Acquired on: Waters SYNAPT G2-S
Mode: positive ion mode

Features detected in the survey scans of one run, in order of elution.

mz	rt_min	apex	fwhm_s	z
221.0843	15.82	3.6e3	173	-
549.4853	15.82	2.7e3	32	1
268.9780	15.82	2.6e3	54	-
809.7349	15.82	1.4e3	44	-
535.4690	15.82	1.3e3	29	-
847.7505	15.82	1.3e3	24	-
371.1001	15.82	1.3e3	73	-
799.6795	15.82	1.0e3	37	-
308.0255	15.82	9.0e2	95	-
495.4393	15.82	9.0e2	58	-
787.6774	15.82	8.1e2	29	-
793.7134	15.82	7.3e2	46	-
357.0118	15.82	6.9e2	198	-
282.9943	15.82	6.7e2	66	-
818.7250	15.82	6.7e2	25	1
225.0623	15.82	6.1e2	20	-
147.0655	15.82	4.6e2	32	-
796.7360	15.88	6.3e3	29	1
848.7655	15.88	5.9e3	29	1
537.4844	15.88	3.8e3	34	1
782.7196	15.88	3.8e3	24	1
523.4701	15.88	3.5e3	34	1
834.7506	15.88	2.9e3	25	1
722.5033	15.88	2.5e3	37	-
223.0637	15.88	2.0e3	90	-
509.4546	15.88	1.5e3	29	-
801.6905	15.88	1.1e3	54	-
601.5180	15.88	1.1e3	29	1
841.7315	15.88	1.1e3	36	-
795.7168	15.88	1.0e3	34	-
577.1243	15.88	9.8e2	193	-
120.9823	15.88	9.4e2	115	-
211.9126	15.88	8.1e2	78	-
166.1073	15.88	7.5e2	79	-
284.0490	15.88	7.0e2	132	-
418.0337	15.88	5.3e2	201	-
551.5008	15.97	6.5e3	32	1
810.7512	15.97	6.1e3	29	1
836.7668	15.97	5.6e3	24	1
577.5164	15.97	4.7e3	29	1
326.9654	15.97	4.2e3	83	-
603.5317	15.97	2.7e3	32	1
400.9834	15.97	2.1e3	107	-
575.5022	15.97	1.9e3	41	-
563.5019	15.97	1.7e3	29	1
324.9857	15.97	1.6e3	74	-
297.0450	15.97	1.3e3	71	-
265.0195	15.97	1.2e3	115	-
827.7059	15.97	1.2e3	29	1
490.0519	15.97	1.1e3	49	-
579.5371	15.97	1.1e3	36	-
815.7049	15.97	1.0e3	29	-
445.1183	15.97	1.0e3	49	-
841.7174	15.97	9.6e2	20	-
344.0138	15.97	7.9e2	112	-
191.0011	15.97	7.8e2	119	-
224.0644	15.97	7.6e2	49	-
313.2741	15.97	6.8e2	196	-
372.1014	15.97	5.8e2	53	-
731.6327	15.97	5.6e2	29	-
210.9911	15.97	4.5e2	29	-
824.7656	16.02	8.0e3	25	1
822.7484	16.02	5.9e3	24	1
829.7305	16.02	1.5e3	22	1
237.0796	16.02	1.2e3	124	-
291.9937	16.02	1.1e3	95	-
790.6429	16.02	9.4e2	32	-
605.5434	16.02	8.7e2	29	-
844.7375	16.02	7.2e2	46	-
843.7368	16.02	6.5e2	22	-
192.8879	16.02	5.9e2	25	-
723.6253	16.02	5.6e2	58	-
792.7109	16.02	4.0e2	58	-
838.7828	16.11	4.0e3	29	1
565.5177	16.11	2.3e3	36	1
371.0636	16.11	1.7e3	173	-
208.0330	16.11	1.2e3	46	-
369.3506	16.11	1.1e3	53	-
209.0297	16.11	8.3e2	78	-
837.6051	16.11	6.9e2	34	-
711.2046	16.11	5.3e2	29	-
745.6468	16.11	5.0e2	17	-
122.9808	16.11	3.6e2	34	-
579.5292	16.16	1.5e3	46	1
668.6111	16.16	1.5e3	37	-
829.7180	16.16	1.3e3	49	1
820.7379	16.16	9.5e2	115	-
179.0352	16.16	9.4e2	71	-
252.1952	16.16	7.8e2	42	-
209.9150	16.16	7.3e2	78	-
429.2391	16.16	6.2e2	78	-
601.5092	16.16	5.4e2	29	-
522.5957	16.25	1.8e3	128	-
668.6200	16.25	1.6e3	37	1
696.6480	16.25	1.1e3	74	-
737.6419	16.25	8.7e2	29	-
827.6640	16.25	8.7e2	46	-
221.1375	16.25	6.6e2	83	-
506.1032	16.25	5.7e2	124	-
759.6706	16.25	5.0e2	32	-
457.2714	16.25	4.8e2	44	-
324.3274	16.30	1.2e3	29	-
820.7268	16.30	9.4e2	74	-
527.1577	16.30	8.6e2	78	-
195.1574	16.30	8.2e2	46	-
238.1789	16.30	7.8e2	34	-
835.5921	16.30	6.6e2	131	-
325.2113	16.30	6.5e2	168	-
746.5515	16.30	6.4e2	24	-
441.3168	16.30	5.6e2	46	-
822.7594	16.36	1.2e3	74	1
432.0853	16.36	1.1e3	201	-
297.2171	16.36	9.2e2	264	-
552.4980	16.36	8.3e2	32	-
519.1365	16.44	1.1e3	147	-
495.2642	16.44	8.7e2	238	-
697.6496	16.44	6.7e2	98	-
256.2631	16.44	6.2e2	267	-
760.5824	16.44	5.2e2	46	-
765.6742	16.44	5.0e2	37	-
223.2160	16.44	4.8e2	37	-
322.2161	16.44	4.2e2	32	-
787.6021	16.50	1.3e3	36	-
490.0553	16.50	8.9e2	29	-
523.5987	16.50	8.7e2	86	-
838.2269	16.50	7.1e2	25	-
652.4109	16.50	5.9e2	32	-
744.5447	16.50	5.6e2	58	-
212.1634	16.50	5.0e2	46	-
225.1964	16.58	7.0e2	46	-
745.5431	16.58	7.0e2	66	-
476.3046	16.58	6.4e2	29	-
774.5925	16.58	6.1e2	58	-
731.5285	16.58	6.1e2	115	-
365.2769	16.58	5.7e2	91	-
551.6296	16.64	4.9e3	156	1
504.1062	16.64	2.1e3	144	-
752.2313	16.64	1.5e3	58	-
846.7041	16.64	1.1e3	20	-
309.1889	16.64	9.0e2	110	-
813.6371	16.64	8.6e2	73	-
765.5429	16.64	5.8e2	44	-
267.2064	16.64	5.2e2	41	-
669.6244	16.64	5.1e2	37	-
199.1795	16.64	4.1e2	20	-
305.1830	16.64	3.6e2	24	-
150.1128	16.72	1.0e3	91	-
520.1368	16.72	8.4e2	230	1
608.3785	16.72	8.4e2	29	-
732.5446	16.72	7.6e2	58	-
764.5290	16.72	6.8e2	34	-
760.5706	16.72	6.8e2	100	1
103.0756	16.72	6.1e2	210	-
264.1961	16.72	5.7e2	225	-
793.6925	16.72	5.1e2	37	-
651.1377	16.72	5.1e2	24	-
445.1141	16.72	4.7e2	34	-
270.3151	16.72	4.6e2	46	-
402.9814	16.72	4.4e2	53	-
167.1183	16.72	4.0e2	37	-
764.2106	16.78	1.2e3	58	3
186.1854	16.78	8.0e2	237	-
845.6748	16.78	7.4e2	25	-
792.6657	16.78	6.2e2	25	-
228.2322	16.78	4.0e2	50	-
818.6631	16.84	9.9e2	54	-
290.1756	16.84	8.4e2	78	-
665.4564	16.84	8.2e2	103	-
239.1483	16.84	8.0e2	91	-
814.6290	16.84	7.4e2	66	-
801.6461	16.84	5.7e2	54	-
731.1314	16.84	5.5e2	37	-
815.6675	16.84	5.0e2	25	-
279.2071	16.84	4.8e2	69	-
307.2014	16.92	1.1e3	226	-
210.1850	16.92	1.1e3	255	-
195.1561	16.92	1.0e3	86	-
520.3316	16.92	8.4e2	124	-
773.5791	16.92	5.6e2	44	-
735.5142	16.92	5.0e2	37	-
211.1813	16.92	4.9e2	58	-
838.2346	16.98	1.2e3	81	-
752.2203	16.98	1.1e3	42	-
564.3560	16.98	1.0e3	189	-
600.4654	16.98	8.0e2	112	-
759.5537	16.98	7.3e2	32	-
810.7575	16.98	6.9e2	34	-
688.5157	16.98	6.0e2	90	-
563.0697	16.98	5.7e2	58	-
651.1426	16.98	5.6e2	49	-
702.4116	16.98	5.1e2	53	-
638.6059	16.98	5.1e2	62	-
261.1953	17.06	7.9e2	156	-
640.5892	17.06	7.5e2	53	-
427.3879	17.06	6.1e2	66	-
411.3721	17.06	5.7e2	46	-
133.0861	17.12	2.1e3	243	-
489.0541	17.12	1.6e3	135	-
710.2072	17.12	9.3e2	61	-
175.1325	17.12	7.5e2	144	-
382.2533	17.12	7.2e2	115	-
255.2327	17.12	5.2e2	29	-
836.5941	17.12	4.0e2	29	-
482.4037	17.12	3.6e2	32	-
149.0235	17.20	1.7e3	255	-
206.1174	17.20	1.1e3	238	-
343.2968	17.20	1.0e3	74	-
644.4937	17.20	7.2e2	169	-
181.1336	17.20	6.9e2	262	-
628.4958	17.20	6.6e2	222	-
437.3117	17.20	6.4e2	197	-
790.6323	17.20	6.1e2	61	-
268.1644	17.20	5.1e2	32	-
355.2204	17.20	4.4e2	29	-
537.1639	17.26	3.5e3	292	-
538.1620	17.26	2.6e3	181	-
125.0711	17.26	1.5e3	168	-
824.7647	17.26	1.0e3	123	1
813.6121	17.26	8.6e2	90	-
445.0801	17.26	7.6e2	157	-
775.6166	17.26	7.3e2	58	-
465.3423	17.26	7.2e2	131	-
696.4350	17.26	6.4e2	107	-
607.3821	17.26	5.4e2	41	-
809.7348	17.26	5.2e2	58	-
766.6844	17.26	5.2e2	34	-
658.5100	17.26	5.0e2	66	-
343.9930	17.26	5.0e2	58	-
223.0816	17.26	5.0e2	49	-
795.7160	17.26	4.9e2	34	-
288.2901	17.26	4.9e2	24	-
373.0629	17.26	4.4e2	29	-
124.1123	17.26	4.2e2	37	-
772.6093	17.26	3.6e2	46	-
283.1747	17.32	1.3e3	210	-
786.6071	17.32	1.2e3	107	-
556.4364	17.32	9.1e2	115	-
652.4067	17.32	6.9e2	209	-
776.5649	17.32	6.5e2	29	-
830.6636	17.32	6.5e2	98	-
579.5309	17.32	6.1e2	78	-
180.1025	17.32	5.6e2	119	-
372.2293	17.32	3.6e2	66	-
341.3519	17.40	9.7e2	177	-
836.7656	17.40	8.4e2	37	-
212.1646	17.40	6.7e2	160	-
615.1765	17.40	5.7e2	110	-
399.3567	17.40	4.7e2	74	-
846.7469	17.40	3.9e2	53	-
457.2696	17.40	3.7e2	58	-
224.1645	17.46	7.0e2	218	-
849.7656	17.46	6.2e2	29	-
540.4459	17.46	5.6e2	115	-
285.2903	17.46	5.5e2	46	-
758.5680	17.46	5.4e2	37	-
509.4521	17.46	5.1e2	32	-
220.1333	17.46	4.6e2	44	-
306.2193	17.46	4.1e2	29	-
526.4250	17.46	3.7e2	37	-
489.2855	17.46	3.6e2	34	-
308.1851	17.54	3.3e3	243	-
296.2943	17.54	1.7e3	299	-
664.4450	17.54	1.5e3	46	-
539.1623	17.54	1.1e3	193	-
432.2791	17.54	9.8e2	242	-
311.2039	17.54	9.0e2	119	-
838.7804	17.54	8.6e2	46	-
565.5155	17.54	5.3e2	69	-
369.4277	17.54	4.9e2	58	-
763.2148	17.60	3.1e3	176	-
750.5168	17.60	1.4e3	144	-
177.1121	17.60	1.3e3	263	-
829.6705	17.60	1.0e3	29	-
227.2003	17.60	1.0e3	193	-
781.1468	17.60	1.0e3	53	-
299.1623	17.60	6.9e2	24	-
207.1495	17.60	6.3e2	201	-
614.4819	17.60	6.1e2	210	-
236.1651	17.60	5.3e2	57	-
717.5154	17.60	5.1e2	71	-
681.4910	17.60	4.7e2	29	-
609.3899	17.60	4.6e2	78	-
556.4415	17.68	8.1e2	210	-
343.2925	17.68	7.5e2	58	-
347.3134	17.68	7.4e2	83	-
732.5400	17.68	7.3e2	115	-
305.1854	17.68	6.5e2	78	-
745.5485	17.68	5.8e2	176	-
584.4652	17.68	5.3e2	29	-
832.6984	17.68	5.1e2	29	-
105.0339	17.68	4.3e2	34	-
369.3828	17.74	1.5e3	374	-
322.2112	17.74	1.3e3	226	-
520.3269	17.74	9.3e2	69	-
759.5635	17.74	8.3e2	152	-
208.1332	17.74	6.8e2	98	-
282.2043	17.74	5.3e2	53	-
365.2751	17.74	5.1e2	49	-
608.3853	17.80	1.0e3	238	-
222.0839	17.80	8.8e2	37	-
327.0780	17.80	8.3e2	210	-
284.2943	17.80	6.3e2	36	-
267.2072	17.80	6.1e2	73	-
764.5467	17.80	6.0e2	32	-
327.9666	17.80	5.1e2	49	-
521.4547	17.80	4.6e2	29	-
613.1797	17.88	4.4e3	275	-
600.4697	17.88	8.3e2	49	-
251.0457	17.88	7.9e2	144	-
459.2789	17.88	7.8e2	206	-
696.6435	17.88	7.1e2	46	-
202.1806	17.88	5.6e2	147	-
489.3139	17.88	4.5e2	44	-
750.5249	17.94	1.0e3	42	-
269.2665	17.94	7.7e2	259	-
552.5063	17.94	6.6e2	71	-
184.1692	17.94	6.3e2	120	-
289.1407	17.94	6.2e2	34	-
689.1865	18.02	9.3e2	57	-
407.3354	18.02	7.0e2	287	-
372.0636	18.02	6.8e2	213	-
158.1541	18.02	6.3e2	254	-
262.1787	18.02	5.9e2	46	-
824.7570	18.02	5.7e2	41	-
240.2069	18.02	5.6e2	62	-
669.6226	18.02	5.0e2	73	-
369.4289	18.02	4.9e2	24	-
505.1034	18.08	1.3e3	95	-
689.2081	18.08	1.2e3	17	-
277.1904	18.08	9.5e2	139	-
239.1495	18.08	9.0e2	164	-
281.1856	18.08	7.2e2	107	-
349.3271	18.08	7.1e2	57	-
388.2531	18.08	6.3e2	221	-
710.2123	18.08	5.4e2	37	-
235.1824	18.08	5.1e2	102	-
526.4303	18.08	5.0e2	132	-
509.3606	18.08	4.8e2	46	-
776.5741	18.08	4.6e2	29	-
491.0507	18.08	4.3e2	24	-
775.6070	18.08	4.3e2	36	-
701.4081	18.16	1.0e3	213	-
764.2167	18.16	1.0e3	149	-
311.2040	18.16	9.2e2	107	-
789.6237	18.16	8.1e2	98	-
788.6128	18.16	7.6e2	86	-
429.2395	18.16	6.6e2	78	-
672.5227	18.16	6.4e2	81	-
752.6408	18.16	5.4e2	103	-
284.0483	18.16	4.7e2	57	-
708.1301	18.16	4.2e2	25	-
841.6719	18.22	1.0e3	54	-
234.1852	18.22	9.1e2	308	-
195.1214	18.22	8.6e2	152	-
751.5258	18.22	7.8e2	144	-
355.2192	18.22	7.2e2	95	-
193.1701	18.22	6.8e2	172	-
740.4615	18.22	6.6e2	118	-
787.6129	18.22	6.2e2	34	-
428.3742	18.22	5.9e2	107	-
790.5878	18.22	5.6e2	95	-
711.2060	18.22	5.5e2	61	-
640.5804	18.22	5.5e2	44	-
154.1229	18.22	5.2e2	57	-
335.1671	18.22	4.6e2	34	-
179.1191	18.22	4.4e2	69	-
297.2984	18.22	4.2e2	32	-
215.2548	18.22	3.9e2	37	-
502.3692	18.22	3.9e2	29	-
607.3893	18.28	8.5e2	198	-
523.4704	18.28	7.7e2	81	-
363.3085	18.28	7.5e2	189	-
519.1416	18.28	7.5e2	66	-
731.1203	18.28	6.9e2	32	-
822.7529	18.28	6.8e2	177	-
490.0550	18.28	6.2e2	111	-
308.2317	18.28	6.0e2	29	-
551.3279	18.28	5.7e2	41	-
411.3718	18.28	4.7e2	49	-
516.5420	18.28	4.3e2	34	-
431.3933	18.28	4.2e2	41	-
365.1603	18.36	8.8e2	25	-
427.3897	18.36	7.6e2	74	-
846.7065	18.36	7.3e2	37	-
710.1924	18.36	6.6e2	46	-
270.3152	18.36	5.9e2	144	-
782.1417	18.36	5.8e2	32	-
211.1782	18.36	5.7e2	22	-
371.2266	18.42	1.6e3	193	-
343.2956	18.42	1.3e3	108	-
803.6505	18.42	8.4e2	37	-
441.3202	18.42	6.9e2	127	-
151.0966	18.42	6.3e2	210	-
354.2834	18.42	6.2e2	184	-
311.2012	18.42	6.2e2	37	-
252.2056	18.42	4.7e2	32	-
832.6245	18.42	4.6e2	32	-
327.2005	18.50	2.2e3	233	-
184.1809	18.50	1.7e3	90	-
178.1223	18.50	1.1e3	90	-
